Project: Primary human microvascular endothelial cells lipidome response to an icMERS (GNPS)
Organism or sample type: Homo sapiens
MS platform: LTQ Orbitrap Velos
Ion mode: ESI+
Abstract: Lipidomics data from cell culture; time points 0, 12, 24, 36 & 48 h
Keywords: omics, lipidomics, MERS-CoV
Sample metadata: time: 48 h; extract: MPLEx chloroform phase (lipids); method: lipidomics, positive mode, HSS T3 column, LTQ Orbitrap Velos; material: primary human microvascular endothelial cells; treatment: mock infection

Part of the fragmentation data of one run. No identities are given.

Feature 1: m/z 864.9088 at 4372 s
strong (>30%): 565.6700 577.7114 591.5103 799.9870 829.9595 846.8830 847.9953
medium (5-30%): 537.5804 551.4445 562.8989 563.6502 579.5985 593.7808 605.6701 715.9234 738.9712 739.9225 757.9574 776.9283 781.9064 793.9916 802.0075 808.9218 809.8224 812.0784 814.0248 816.0513 828.9412

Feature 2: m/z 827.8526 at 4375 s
strong (>30%): 809.9247
medium (5-30%): 323.2929 351.3541 365.4355 393.4435 407.3848 575.5955 757.9099 769.8964 771.7999 791.8893
weak (<5%): 281.2166 295.3423 309.2657 337.4022 379.4598 421.4087 435.4683 449.4000 463.4690 491.5901 505.5137 519.5461 617.7953 659.8109 701.7906 743.8724 781.9104

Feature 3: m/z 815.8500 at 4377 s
strong (>30%): 779.8674 797.8755
medium (5-30%): 184.0457 757.8913 759.7477 765.9097
weak (<5%): 191.1492 702.8588 739.8810 774.0212 783.8862 798.7841

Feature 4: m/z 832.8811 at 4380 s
strong (>30%): 184.0728
medium (5-30%): 267.2671
weak (<5%): 239.2362

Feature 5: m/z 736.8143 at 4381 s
strong (>30%): 719.6216
medium (5-30%): 356.3852 680.7330
weak (<5%): 372.4044

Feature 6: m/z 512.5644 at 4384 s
strong (>30%): 357.3906 358.3936
medium (5-30%): 356.3876
weak (<5%): 339.3808 340.3829

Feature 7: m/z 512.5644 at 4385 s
strong (>30%): 358.4169

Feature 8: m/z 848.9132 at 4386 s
strong (>30%): 813.9129 830.9866 831.9113
medium (5-30%): 549.5203 551.5293 575.5067 577.5710 603.5659 772.8933 773.8932 793.8801 795.8724
weak (<5%): 217.1758 563.6661 785.7845 793.0286 812.9152

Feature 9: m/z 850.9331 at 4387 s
strong (>30%): 833.0034
medium (5-30%): 551.5279 577.7006 815.0568 815.9594 833.9390

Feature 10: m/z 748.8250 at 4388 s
strong (>30%): 731.2005 731.8218
medium (5-30%): 300.2717 342.3504
weak (<5%): 328.3047 356.3944 364.3096 713.8768 729.8201

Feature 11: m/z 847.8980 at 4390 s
strong (>30%): 184.0729 217.1215
medium (5-30%): 185.0763 189.0900 259.2061 261.0323 264.8340 267.2669 272.0919 276.7017 322.7999 338.7817 366.0280 368.1954 491.0852 548.5738 569.0709 634.7282 645.7283 673.9647 829.8913

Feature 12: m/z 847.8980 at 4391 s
strong (>30%): 812.9346 830.1283 830.9481
medium (5-30%): 217.1523 547.7672 548.6094 550.5099 576.6422 792.0010 794.9788 811.9937 829.4158
weak (<5%): 184.1336 255.2749 259.1368 269.2961 298.3298 301.2787 409.4688 438.4091 492.8473 535.6541 549.4905 591.7383 662.7796 773.9682 787.9534 831.5927

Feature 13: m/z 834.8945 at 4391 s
strong (>30%): 184.0726 834.9007
medium (5-30%): 185.0759 186.0768 816.8826
weak (<5%): 356.3875 425.3539 760.8504

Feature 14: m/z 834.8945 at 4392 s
strong (>30%): 799.8389 817.8785
medium (5-30%): 781.8136 816.9136
weak (<5%): 183.9416 760.9509

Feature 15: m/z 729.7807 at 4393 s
strong (>30%): 711.8730
medium (5-30%): 351.4109 379.4331 393.4694 407.4460 421.4943 435.5320 449.5500 463.5181 491.5851 505.7167 519.5610 533.6977 547.6716 561.6518 575.6835 589.7501 603.7155 617.7904 631.7536 645.7513 659.7866 673.8155
weak (<5%): 165.1376 193.1834 253.2735 295.3058 671.8537

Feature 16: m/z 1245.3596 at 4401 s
strong (>30%): 608.7976 609.6964 636.8335 637.7202

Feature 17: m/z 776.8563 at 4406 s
strong (>30%): 759.0125 759.9166
weak (<5%): 757.9389

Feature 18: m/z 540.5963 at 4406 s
strong (>30%): 338.3768 339.3802 340.3836 540.5983
medium (5-30%): 409.4580 410.4615 451.5054 452.5090
weak (<5%): 412.4791 428.4716 494.5535

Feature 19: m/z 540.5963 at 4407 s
strong (>30%): 300.3625 301.3672 302.3385 339.4029 340.3911
medium (5-30%): 329.3818 330.3795 338.3952 409.4571 410.4788 451.5260 452.5503
weak (<5%): 494.5667

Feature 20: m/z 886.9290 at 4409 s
strong (>30%): 869.0371 870.0512
medium (5-30%): 830.9190 851.1072 852.0244

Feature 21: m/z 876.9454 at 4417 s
strong (>30%): 577.6118 603.6367 842.0631 859.2584 860.0642
medium (5-30%): 549.6188 575.5511 579.7648 605.6725 824.0418 841.4296
weak (<5%): 602.7934 631.6669 803.1306 814.0930 816.0837 821.1103 858.4270

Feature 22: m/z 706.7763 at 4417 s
strong (>30%): 184.0726 338.3763 356.3873 534.5576 706.7754
medium (5-30%): 282.3161 310.3453 324.3263 352.3914 552.5642 618.6519 636.6628 688.7721
weak (<5%): 95.0847 97.1004 124.9990 296.3298 323.3272 351.3643 354.3713 660.7388

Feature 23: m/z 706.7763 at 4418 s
strong (>30%): 356.4321 552.6299 689.8386
medium (5-30%): 184.1906 338.4084 618.7908 636.8575 660.8833 688.8768
weak (<5%): 619.8682

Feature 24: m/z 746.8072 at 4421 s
strong (>30%): 728.8428 729.8613
medium (5-30%): 184.0876 338.3420 605.7343 710.9290 711.8685
weak (<5%): 716.9412

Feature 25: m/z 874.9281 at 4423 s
strong (>30%): 839.9553
medium (5-30%): 821.9725 857.0679 857.9777
weak (<5%): 800.9723

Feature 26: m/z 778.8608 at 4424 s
strong (>30%): 761.8818
medium (5-30%): 356.3798 372.4079 761.0500

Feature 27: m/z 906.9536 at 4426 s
strong (>30%): 605.6081 607.6308 889.0696
medium (5-30%): 577.6608 579.7361 604.8542 606.6166 633.7371 635.7245 799.9641 824.0850 842.1051 844.1111 854.0813 856.0349 872.1122 888.1152 890.0736
weak (<5%): 551.6440 578.6581 661.7200 815.9999 819.0682 836.1144 837.9760 841.4843 849.0089 858.1538

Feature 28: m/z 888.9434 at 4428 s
strong (>30%): 853.9541 871.1466 871.9812
medium (5-30%): 269.3061 367.4104 409.4234 604.7682 835.9421 852.9319 870.3529
weak (<5%): 227.2199 241.2453 283.2753 297.2674 311.3552 325.3821 339.2849 353.3077 381.4390 423.4581 451.4695 493.5930 563.6516 605.7613 619.7021 815.0966 828.9012 855.0188

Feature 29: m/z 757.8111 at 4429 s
strong (>30%): 739.8271
medium (5-30%): 193.2322 351.3490 393.4156 407.4199 421.4966 449.5066 463.5070 477.5809 491.5111 505.4828 519.5680 533.5843 547.6924 561.6172 575.5948 589.6743 603.7026 617.6790 631.6818 645.8057 659.6962 673.7263 687.7717 701.8030
weak (<5%): 281.1666 337.4113 655.8519

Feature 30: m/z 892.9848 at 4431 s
strong (>30%): 875.0190
medium (5-30%): 837.8430 857.0945 857.9984 875.9938

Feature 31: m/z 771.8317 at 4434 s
strong (>30%): 753.8646
medium (5-30%): 351.3970 379.3859 393.4379 421.3998 435.4943 449.5316 505.5550 519.5914 533.6347 547.7225 561.6260 575.6813 589.7310 603.6809 617.6705 631.7971 645.7704 659.7794 673.7529 687.7393 701.8611 713.8812 715.7875
weak (<5%): 193.1648 309.2489 337.3264 669.8265

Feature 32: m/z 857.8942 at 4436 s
strong (>30%): 799.9759 807.9399 822.0059 840.0181
medium (5-30%): 816.0986 826.0344
weak (<5%): 774.0251 782.0818 784.0442 797.8964 839.0880 841.1175

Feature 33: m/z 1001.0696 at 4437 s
strong (>30%): 983.1143 984.0424
medium (5-30%): 701.7381 945.1139 954.1084 955.2070 965.1740 966.1611 984.8151
weak (<5%): 645.7099 675.6767 703.7361 796.0217 941.2064 969.1365

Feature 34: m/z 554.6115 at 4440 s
strong (>30%): 357.3906 358.3938 554.6126
medium (5-30%): 356.3878
weak (<5%): 283.3190 284.3238 296.3297 297.3342 339.3773 522.5873 535.5963

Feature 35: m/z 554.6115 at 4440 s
strong (>30%): 358.3708

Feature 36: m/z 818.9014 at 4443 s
strong (>30%): 818.9033
medium (5-30%): 562.6269
weak (<5%): 506.5644 507.5676 534.5961 535.5994 563.6304 590.6580 591.6625 800.8943 801.8980

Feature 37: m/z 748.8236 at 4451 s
strong (>30%): 731.1075 731.9442
medium (5-30%): 552.7743 618.8536 702.9982
weak (<5%): 184.0998 328.3817 364.4091 370.3798 594.7900 730.3121

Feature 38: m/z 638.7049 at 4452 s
strong (>30%): 325.3649 353.3964 619.6927 638.7062
medium (5-30%): 324.3618 326.3684 352.3931 354.3994 620.6962
weak (<5%): 296.3304 297.3339 310.3466 311.3497 328.3564 329.3595 338.3771 339.3805 356.3879 357.3907 380.4241 381.4279

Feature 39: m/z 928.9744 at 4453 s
strong (>30%): 911.0557 912.0516
medium (5-30%): 873.0613 894.0645
weak (<5%): 786.1399 871.1724 893.0696

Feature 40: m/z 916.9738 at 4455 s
strong (>30%): 881.9462
medium (5-30%): 863.9537 899.1103 899.9873
weak (<5%): 842.9581

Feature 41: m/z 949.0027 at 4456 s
strong (>30%): 647.6616 649.6780 675.7457 677.7532
medium (5-30%): 535.5515 549.5988 563.6220 577.5944 591.5662 661.6729 663.7271 689.8204 691.8265 703.8365 842.1164 861.0548 866.0920 884.1651 886.1669 896.0514 898.1658 914.2050 930.2259 931.1046 932.0010
weak (<5%): 621.7416 705.8887 878.2147

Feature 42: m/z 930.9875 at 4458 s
strong (>30%): 896.0297 912.9675 913.9620
medium (5-30%): 631.6281 878.0504 895.0254
weak (<5%): 269.1658 311.2942 339.3929 353.3524 367.3827 409.4437 577.4888 603.5776 619.6791 856.9948 870.9460 875.0552

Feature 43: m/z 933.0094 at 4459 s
strong (>30%): 898.1075 915.2626 916.0779
medium (5-30%): 577.6699 605.6303 633.7682 659.6799 857.3319 880.0974 897.2013 914.3267
weak (<5%): 631.7927 687.7522 858.0344 870.1224 877.1154 877.9033

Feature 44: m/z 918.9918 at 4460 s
strong (>30%): 883.9570 901.9973
medium (5-30%): 865.9004 900.4748 901.2791

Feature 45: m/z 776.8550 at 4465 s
strong (>30%): 776.8557
medium (5-30%): 272.2941 296.3300 300.3251
weak (<5%): 184.0728 216.2316 254.2834 268.2990 282.3146 328.3571 356.3876 758.8469

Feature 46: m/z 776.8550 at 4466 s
strong (>30%): 300.3239 758.9050 759.8441
medium (5-30%): 272.2664 356.3862
weak (<5%): 296.3578 730.8956

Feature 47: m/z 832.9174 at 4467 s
strong (>30%): 814.9620 815.9523
medium (5-30%): 184.0831 342.4062 520.6138 576.7739 734.9372 797.9620

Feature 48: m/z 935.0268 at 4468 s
strong (>30%): 917.1291
medium (5-30%): 879.9203 899.0915 900.0891 916.1415 918.0998

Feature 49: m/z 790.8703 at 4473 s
strong (>30%): 605.6277 772.9902 773.9374
medium (5-30%): 592.8353
weak (<5%): 300.2978 356.4274 426.4997 534.6085 730.9492 745.0159 755.9177 771.8307

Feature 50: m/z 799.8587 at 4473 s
strong (>30%): 781.8907
medium (5-30%): 435.4347 474.4417 519.6252 533.5760 547.5912 561.6495 589.6659 603.7683 617.6746 631.6595 645.7421 659.6931 667.8416 668.7846 673.7094 687.7582 701.9061 715.8090 729.9213
weak (<5%): 193.1714 337.3633 379.4622 477.5073 575.6429 743.8303 770.9208 782.8986

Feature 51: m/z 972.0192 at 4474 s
strong (>30%): 954.1418
medium (5-30%): 912.2281 914.1780 916.1821 926.1353 936.1885 937.1411 940.1985 944.2827 955.1603
weak (<5%): 715.7326 813.6531 817.0729 842.0699 918.1357 928.4084 938.1315 942.2467
